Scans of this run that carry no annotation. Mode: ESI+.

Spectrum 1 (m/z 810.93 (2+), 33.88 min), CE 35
strong (>30%): 736.64 680.54 679.82
medium (5-30%): 1164.61 737.57 666.03 1165.62 788.68 1065.57 787.91 723.20 1221.57 1222.48 793.24

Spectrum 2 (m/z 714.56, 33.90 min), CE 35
strong (>30%): 696.37
medium (5-30%): 534.41
weak (<5%): 573.53 516.59 552.22 574.59

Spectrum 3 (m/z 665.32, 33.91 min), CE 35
strong (>30%): 455.16 473.09
medium (5-30%): 437.28 293.22 419.33 647.39
weak (<5%): 472.36 629.10 646.79 409.24 283.23 275.14 429.05 456.28

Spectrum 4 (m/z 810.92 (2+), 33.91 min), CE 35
strong (>30%): 736.62 680.15 737.52
medium (5-30%): 1164.51 788.18 1165.60 666.66 1065.57 1221.59 665.84 723.04 793.54 681.13 722.43

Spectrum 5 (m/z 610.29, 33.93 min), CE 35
strong (>30%): 397.26 448.28
medium (5-30%): 577.35 398.30 449.30 195.12 436.19 365.32 368.16 236.17 578.39
weak (<5%): 366.37 434.19 450.30

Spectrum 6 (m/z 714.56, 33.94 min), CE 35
strong (>30%): 696.40
medium (5-30%): 534.38
weak (<5%): 573.47 516.60 697.43 552.14 574.49

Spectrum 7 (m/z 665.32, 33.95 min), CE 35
strong (>30%): 455.27 473.09
medium (5-30%): 437.35 647.07 293.29 472.46 419.40
weak (<5%): 629.41 275.30 409.47 283.25 257.25 474.90

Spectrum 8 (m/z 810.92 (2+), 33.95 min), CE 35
strong (>30%): 736.60 680.59 679.84
medium (5-30%): 737.59 1164.57 793.43 1165.57 665.86 788.63 787.87 666.59 722.36 1065.47 723.09

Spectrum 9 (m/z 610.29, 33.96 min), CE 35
strong (>30%): 397.31 448.30
medium (5-30%): 449.30 398.29 577.33 195.21 368.17 365.40 436.36 236.21 578.32 396.35
weak (<5%): 450.37 366.44

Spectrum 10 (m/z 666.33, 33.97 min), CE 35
strong (>30%): 455.19 473.20
medium (5-30%): 456.29 437.26 472.57 293.27 474.27 647.21
weak (<5%): 438.29 283.27 419.31 311.22 294.44 629.30

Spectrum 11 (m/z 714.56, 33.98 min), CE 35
strong (>30%): 696.35
medium (5-30%): 534.44
weak (<5%): 573.54 516.61 697.34 552.12 574.63

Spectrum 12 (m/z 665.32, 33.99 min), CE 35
strong (>30%): 455.29 473.25
medium (5-30%): 437.27 293.28 472.62 419.43 647.23
weak (<5%): 275.14 283.27 629.28 646.45 311.24

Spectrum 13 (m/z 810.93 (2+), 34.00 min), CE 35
strong (>30%): 736.63 680.09
medium (5-30%): 737.66 1164.67 666.14 788.55 1165.61 681.11 723.13 1221.67 722.35 787.78 1222.66 1065.51

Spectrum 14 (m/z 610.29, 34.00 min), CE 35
strong (>30%): 448.27 397.25
medium (5-30%): 398.35 577.38 449.28 436.17 365.26 195.14 368.21 236.13 578.41 366.36
weak (<5%): 224.15 450.34

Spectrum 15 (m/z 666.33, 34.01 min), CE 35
strong (>30%): 455.22 473.10
medium (5-30%): 456.21 437.35 474.13 293.31 647.10 419.33
weak (<5%): 438.24 629.24 283.19 294.34 420.23 311.24

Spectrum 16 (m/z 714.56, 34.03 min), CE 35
strong (>30%): 696.34
medium (5-30%): 534.40
weak (<5%): 573.48 552.13 516.48 574.49

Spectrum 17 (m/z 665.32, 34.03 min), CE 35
strong (>30%): 455.15 473.08
medium (5-30%): 437.18 293.29 419.37 646.96
weak (<5%): 629.34 275.40 409.07 647.62 283.23 311.20 313.29

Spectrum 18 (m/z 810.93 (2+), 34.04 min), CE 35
strong (>30%): 736.63 680.55 679.84
medium (5-30%): 1164.61 666.13 737.53 722.58 788.61 1165.67 1065.59 787.83 1221.57 793.71 1222.59

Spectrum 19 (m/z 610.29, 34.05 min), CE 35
strong (>30%): 397.28 448.23 398.30
medium (5-30%): 577.28 449.26 195.18 436.15 365.18 396.40 368.27 236.13 578.40 366.30
weak (<5%): 592.43

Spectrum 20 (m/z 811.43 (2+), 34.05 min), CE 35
strong (>30%): 736.67 680.08
medium (5-30%): 1164.56 788.14 722.57 666.16 680.98 1165.64 1065.49 737.52 1221.62 793.64 788.99 738.16

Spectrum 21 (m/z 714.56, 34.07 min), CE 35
strong (>30%): 696.36
medium (5-30%): 534.36
weak (<5%): 573.44 552.01 516.62 574.52

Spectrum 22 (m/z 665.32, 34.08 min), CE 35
strong (>30%): 455.26 473.08
medium (5-30%): 437.19 293.23 419.48 647.08
weak (<5%): 283.29 454.64 629.21 311.21 275.24 418.84 648.13

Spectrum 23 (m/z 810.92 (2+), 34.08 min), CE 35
strong (>30%): 736.63 679.87 680.55
medium (5-30%): 722.67 1164.56 788.09 737.58 666.13 1165.62 1065.54 1221.64 793.17 727.83 1222.67

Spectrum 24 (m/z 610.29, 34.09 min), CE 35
strong (>30%): 397.24 448.23
medium (5-30%): 577.31 398.26 449.27 195.13 365.19 436.20 578.32 368.28 236.21
weak (<5%): 366.26 395.34 434.24

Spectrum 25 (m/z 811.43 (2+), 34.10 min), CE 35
strong (>30%): 736.65 680.52 679.83
medium (5-30%): 737.58 1164.57 722.66 1165.52 666.06 788.01 793.29 788.71 1222.54 1221.59 727.74

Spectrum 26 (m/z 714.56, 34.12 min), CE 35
strong (>30%): 696.38
medium (5-30%): 534.43
weak (<5%): 573.50 551.95 516.55 697.32 574.60

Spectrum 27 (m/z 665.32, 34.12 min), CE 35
strong (>30%): 455.21 473.11
medium (5-30%): 437.35 293.31 419.28 283.24
weak (<5%): 647.37 629.39 409.23 646.48 275.30 311.17 628.61 456.12

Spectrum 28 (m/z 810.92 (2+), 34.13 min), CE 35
strong (>30%): 736.45 680.15 737.11
medium (5-30%): 1164.62 666.15 722.66 788.10 681.08 1165.60 793.19 1065.56 1221.63 1222.61 738.10

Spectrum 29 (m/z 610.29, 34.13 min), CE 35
strong (>30%): 448.30 397.25
medium (5-30%): 398.29 449.28 577.30 195.08 436.17 365.27 368.24 236.26 578.30
weak (<5%): 450.33 224.15 366.30

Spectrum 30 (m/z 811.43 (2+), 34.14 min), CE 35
strong (>30%): 736.65 680.53 679.83
medium (5-30%): 737.62 1164.61 722.61 666.10 1165.61 788.70 787.98 1221.66 793.26 1065.51 1222.69

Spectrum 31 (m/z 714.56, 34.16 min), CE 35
strong (>30%): 696.39
medium (5-30%): 534.45
weak (<5%): 573.44 516.54 552.34 574.62

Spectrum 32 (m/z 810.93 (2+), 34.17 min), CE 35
strong (>30%): 736.63 680.04
medium (5-30%): 737.58 1164.53 788.10 722.71 666.04 681.16 1165.61 1221.65 793.64 1065.54 792.85 789.10

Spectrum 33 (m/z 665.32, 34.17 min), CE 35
strong (>30%): 455.17 473.10
medium (5-30%): 437.46 293.34 647.18 419.45 629.21 283.38
weak (<5%): 311.35 455.85 275.25 409.32 470.83 257.34

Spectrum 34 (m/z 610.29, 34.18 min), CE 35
strong (>30%): 397.24 448.32
medium (5-30%): 398.33 449.31 577.30 195.05 436.27 368.27 365.32 578.29 236.17
weak (<5%): 399.35 395.30 366.36

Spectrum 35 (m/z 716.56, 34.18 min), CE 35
strong (>30%): 697.42 696.40
medium (5-30%): 698.52 535.40 534.38 573.49
weak (<5%): 553.05 574.47 536.50 552.11 516.91 554.09 517.51 575.44

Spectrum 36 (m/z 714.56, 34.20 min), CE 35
strong (>30%): 696.35
medium (5-30%): 534.44
weak (<5%): 573.51 552.07 516.60 697.43 574.57

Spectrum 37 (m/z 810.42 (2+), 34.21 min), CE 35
strong (>30%): 736.62 680.09
medium (5-30%): 666.21 788.09 722.66 681.00 737.41 1164.58 1165.63 728.00 1066.60 1065.58 1221.65 1222.65

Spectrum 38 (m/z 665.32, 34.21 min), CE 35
strong (>30%): 455.31 473.17
medium (5-30%): 437.26 647.27 293.30 419.28 283.30 472.56
weak (<5%): 629.27 646.33 456.45 311.30 315.00 352.18

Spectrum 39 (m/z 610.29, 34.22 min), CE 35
strong (>30%): 397.21 448.24
medium (5-30%): 398.31 577.35 449.26 195.11 365.18 436.20 368.26 236.17 578.32
weak (<5%): 366.30 450.35 395.35

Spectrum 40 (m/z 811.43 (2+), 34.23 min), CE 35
strong (>30%): 736.67 680.10
medium (5-30%): 737.55 788.10 1164.66 666.07 722.76 681.11 1165.58 1065.50 1221.62 793.59 667.22 727.67

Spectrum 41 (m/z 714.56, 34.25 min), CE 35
strong (>30%): 696.41
medium (5-30%): 534.41
weak (<5%): 573.45 697.46 516.37 552.19 574.56

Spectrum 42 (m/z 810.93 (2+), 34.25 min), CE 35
strong (>30%): 736.64 679.85 680.55
medium (5-30%): 737.61 666.15 1164.61 723.18 787.87 1165.61 788.62 1065.59 1221.59 722.35 681.56

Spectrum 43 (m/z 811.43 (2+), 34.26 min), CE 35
strong (>30%): 736.60 679.82
medium (5-30%): 680.60 737.69 1164.65 666.12 722.68 787.84 1165.61 788.63 1222.63 1065.60 1221.63 793.60

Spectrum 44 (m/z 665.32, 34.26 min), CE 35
strong (>30%): 455.15 473.25
medium (5-30%): 437.37 293.43 472.64 646.97
weak (<5%): 283.24 419.26 456.10 311.15 275.21 628.99 629.69 553.55

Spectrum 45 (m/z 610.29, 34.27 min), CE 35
strong (>30%): 397.22 448.26
medium (5-30%): 577.30 398.25 449.33 195.12 365.34 436.32 368.30 236.25 578.42 366.35
weak (<5%): 450.36 395.31

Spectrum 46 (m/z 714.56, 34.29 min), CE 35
strong (>30%): 696.37
medium (5-30%): 534.40
weak (<5%): 573.44 516.60 552.31 574.56

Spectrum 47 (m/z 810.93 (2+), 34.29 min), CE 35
strong (>30%): 736.65 679.79
medium (5-30%): 680.43 737.59 1164.58 722.65 1165.58 666.64 788.62 787.85 665.85 681.10 1065.51 793.18

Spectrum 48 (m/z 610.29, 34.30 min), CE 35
strong (>30%): 448.27 397.31
medium (5-30%): 398.31 577.33 449.31 195.08 365.26 436.21 236.19 578.34 368.25 396.53
weak (<5%): 366.22 399.36

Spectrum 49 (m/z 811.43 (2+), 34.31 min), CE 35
strong (>30%): 736.64 679.90
medium (5-30%): 680.52 666.05 788.12 737.58 1164.55 722.78 1165.68 793.14 1221.62 1065.50 994.75 1166.67

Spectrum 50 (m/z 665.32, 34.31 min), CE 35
strong (>30%): 455.16 473.16 437.47
medium (5-30%): 293.24 629.30 647.15 419.33 436.75
weak (<5%): 472.45 283.33 475.09 354.34 435.19 612.63

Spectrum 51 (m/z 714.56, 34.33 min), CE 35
strong (>30%): 696.38
medium (5-30%): 534.41
weak (<5%): 573.55 551.95 516.54 697.31 574.58

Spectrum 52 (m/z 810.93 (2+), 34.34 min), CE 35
strong (>30%): 736.68 679.84
medium (5-30%): 680.54 722.67 1164.54 666.16 788.07 737.48 1165.54 727.71 1221.50 788.91 1065.52 1222.65

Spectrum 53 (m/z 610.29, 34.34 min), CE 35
strong (>30%): 397.22 448.28
medium (5-30%): 577.33 398.31 449.35 368.31 195.11 365.32 436.19 578.41 236.28
weak (<5%): 399.36 366.29 591.33

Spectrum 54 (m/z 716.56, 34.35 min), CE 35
strong (>30%): 697.40 696.39
medium (5-30%): 698.49 535.41 534.38 573.51
weak (<5%): 552.09 574.63 536.53 553.20 517.55 575.65

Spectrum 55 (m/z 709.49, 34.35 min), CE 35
strong (>30%): 597.51 595.44 596.49
medium (5-30%): 598.49
weak (<5%): 317.31 337.31 613.69 505.45 521.65 315.43 524.59 580.19 261.43 561.79

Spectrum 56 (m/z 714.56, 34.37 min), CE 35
strong (>30%): 696.34
medium (5-30%): 534.42
weak (<5%): 573.49 516.61 697.45 574.58 552.35

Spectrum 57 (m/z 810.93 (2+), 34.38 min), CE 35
strong (>30%): 736.63 679.86 680.58
medium (5-30%): 666.14 737.59 788.11 1164.59 1165.58 723.06 793.21 1065.55 1221.61 722.43 727.69

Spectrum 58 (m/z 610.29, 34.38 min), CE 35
strong (>30%): 397.27 448.25
medium (5-30%): 577.34 398.29 449.25 436.15 365.27 195.17 368.21 578.32 236.22 396.38 592.44
weak (<5%): 395.26

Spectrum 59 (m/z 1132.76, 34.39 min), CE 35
strong (>30%): 1101.41
medium (5-30%): 1102.48
weak (<5%): 1043.42 892.46 665.31 1083.86

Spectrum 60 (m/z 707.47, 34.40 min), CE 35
strong (>30%): 595.51
medium (5-30%): 596.59
weak (<5%): 317.32 521.57 690.38 689.32 318.19 577.75 335.40 613.54 315.47 539.39

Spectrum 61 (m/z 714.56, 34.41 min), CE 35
strong (>30%): 696.42
medium (5-30%): 534.39
weak (<5%): 573.52 516.63 552.13 574.65

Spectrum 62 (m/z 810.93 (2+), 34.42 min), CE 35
strong (>30%): 680.09 736.44 737.11 665.99
medium (5-30%): 1164.62 788.17 680.98 1165.66 722.51 1221.68 727.81 789.13 793.44 1222.67

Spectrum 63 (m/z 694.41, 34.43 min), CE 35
strong (>30%): 353.28 514.73
medium (5-30%): 497.24 261.24 335.41 243.23 659.29 514.04
weak (<5%): 485.35 484.62 354.35 597.52 371.31 461.39

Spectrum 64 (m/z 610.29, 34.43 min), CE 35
strong (>30%): 397.19 448.22
medium (5-30%): 577.39 398.31 449.27 195.11 365.24 436.23 368.28 578.45 236.16 366.36
weak (<5%): 348.22 399.35

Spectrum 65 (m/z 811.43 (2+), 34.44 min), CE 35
strong (>30%): 736.65 680.08
medium (5-30%): 1164.66 737.59 666.09 788.10 1165.62 723.13 681.01 722.38 1065.48 1221.65 793.26 1166.61

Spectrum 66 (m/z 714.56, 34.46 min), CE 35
strong (>30%): 696.41
medium (5-30%): 534.41
weak (<5%): 573.45 516.49 574.51 552.42 551.81

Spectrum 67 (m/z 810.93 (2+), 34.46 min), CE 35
strong (>30%): 737.09 736.36 680.10 666.01
medium (5-30%): 1164.56 788.17 680.99 722.52 1221.55 1165.57 1065.51 1222.56 667.05 727.76

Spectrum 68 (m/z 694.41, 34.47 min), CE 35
strong (>30%): 353.27 514.75
medium (5-30%): 261.27 497.37 335.35 243.26 659.38
weak (<5%): 263.32 461.46 501.10 513.61 469.26 279.12 354.13

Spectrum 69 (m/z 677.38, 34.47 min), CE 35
strong (>30%): 467.21 485.20 353.27 497.42 435.21
medium (5-30%): 627.28 417.42 449.70 658.47 261.50 333.29 309.05 233.43 245.20

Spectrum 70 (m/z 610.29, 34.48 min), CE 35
strong (>30%): 448.25 397.29
medium (5-30%): 449.28 398.30 577.35 195.09 436.17 365.23 396.58 368.26 236.24 578.32 348.22
weak (<5%): 366.30

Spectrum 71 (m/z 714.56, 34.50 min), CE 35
strong (>30%): 696.33
medium (5-30%): 534.36
weak (<5%): 573.52 552.14 516.64 574.66

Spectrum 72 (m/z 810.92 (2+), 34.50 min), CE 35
strong (>30%): 680.08 736.38 737.09 1164.59
medium (5-30%): 788.16 722.71 1165.62 681.10 666.59 665.81 1221.69 1065.52 793.26 727.63

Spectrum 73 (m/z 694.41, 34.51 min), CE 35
strong (>30%): 353.32
medium (5-30%): 515.13 261.31 497.36 335.25 514.32 659.18 243.31
weak (<5%): 317.39 354.23 485.11 263.19 279.31 437.21

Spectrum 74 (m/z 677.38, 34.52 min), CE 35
strong (>30%): 485.03 435.27 353.42 580.75 467.29 623.09 273.26 658.81 457.49 660.53 399.46
medium (5-30%): 261.34 453.51 526.65

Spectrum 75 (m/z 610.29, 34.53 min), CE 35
strong (>30%): 397.20 448.20
medium (5-30%): 398.29 577.33 449.22 365.18 195.04 368.26 578.38 236.28 436.21 366.40
weak (<5%): 348.26 369.36

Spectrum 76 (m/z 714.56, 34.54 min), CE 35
strong (>30%): 696.38
medium (5-30%): 534.40
weak (<5%): 573.52 516.46 552.14 574.57

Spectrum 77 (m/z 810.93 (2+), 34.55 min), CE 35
strong (>30%): 736.66 680.14
medium (5-30%): 1164.57 737.65 666.12 788.12 1165.59 723.13 722.44 1065.55 1221.62 680.95 793.30 727.91

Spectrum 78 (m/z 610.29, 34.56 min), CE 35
strong (>30%): 397.28 448.25
medium (5-30%): 398.31 449.28 577.25 195.11 365.34 436.21 368.23 396.43 578.34 236.23
weak (<5%): 450.36 369.35

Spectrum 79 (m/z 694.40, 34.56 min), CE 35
strong (>30%): 353.22
medium (5-30%): 514.57 261.26 335.37 243.28 497.18 515.32 659.33 501.24 485.00 627.43 469.41
weak (<5%): 661.15 676.76

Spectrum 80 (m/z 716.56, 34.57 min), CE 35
strong (>30%): 697.42 696.41
medium (5-30%): 698.40 535.38 534.44 573.45
weak (<5%): 552.23 574.44 553.15 575.54 536.46 517.57 516.63

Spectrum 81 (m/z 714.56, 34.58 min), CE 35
strong (>30%): 696.33
medium (5-30%): 534.39
weak (<5%): 573.48 516.49 552.12 574.43 697.34

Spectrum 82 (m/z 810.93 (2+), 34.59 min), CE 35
strong (>30%): 736.62 680.55 679.76
medium (5-30%): 722.68 1164.55 737.54 1165.57 666.61 1221.58 665.86 788.49 793.62 787.82 1222.57

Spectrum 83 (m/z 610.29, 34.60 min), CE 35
strong (>30%): 448.21 397.23
medium (5-30%): 449.24 398.28 577.29 365.18 195.06 436.18 368.27 236.25 578.45 450.29
weak (<5%): 366.26 348.07

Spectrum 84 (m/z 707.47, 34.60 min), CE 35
strong (>30%): 595.44
medium (5-30%): 596.47
weak (<5%): 317.40 549.97 689.41 243.30 261.05 560.14 578.60 499.34 577.66 613.34

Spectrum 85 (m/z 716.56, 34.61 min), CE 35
strong (>30%): 697.41 696.35
medium (5-30%): 698.42 535.47 534.43 573.48
weak (<5%): 574.52 553.17 551.92 536.59 552.55 575.49 517.60 516.69

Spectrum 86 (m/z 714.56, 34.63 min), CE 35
strong (>30%): 696.41
medium (5-30%): 534.40 573.51
weak (<5%): 516.54 552.11 574.59 697.31

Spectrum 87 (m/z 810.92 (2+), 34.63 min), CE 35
strong (>30%): 736.35 680.03 736.98
medium (5-30%): 1164.57 666.10 788.12 737.59 681.10 1165.59 1065.47 727.77 722.56 1221.61 723.19

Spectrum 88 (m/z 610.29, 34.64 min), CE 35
strong (>30%): 397.23 448.25
medium (5-30%): 398.29 577.34 449.31 436.23 195.10 365.25 368.37 236.24 366.27 578.24
weak (<5%): 591.48 592.46

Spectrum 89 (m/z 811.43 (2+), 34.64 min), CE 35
strong (>30%): 680.11 736.38 737.01 1164.62 737.63
medium (5-30%): 788.15 666.14 681.05 1165.59 722.44 723.10 793.15 1065.57 1221.57

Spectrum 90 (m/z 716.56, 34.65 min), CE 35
strong (>30%): 697.40 696.39
medium (5-30%): 698.46 535.40 573.49 534.38
weak (<5%): 574.48 553.15 536.51 575.48 552.51 551.83 517.57

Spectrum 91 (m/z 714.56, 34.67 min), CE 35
strong (>30%): 696.38
medium (5-30%): 534.43
weak (<5%): 573.49 516.63 697.34 574.64 551.77

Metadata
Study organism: Solanum melongena
Acquired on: LTQ-FT (Thermo Fisher Scientific)
Sample: cultivar: Senryounigou; tissue: fruit; organism: Solanum melongena
Project: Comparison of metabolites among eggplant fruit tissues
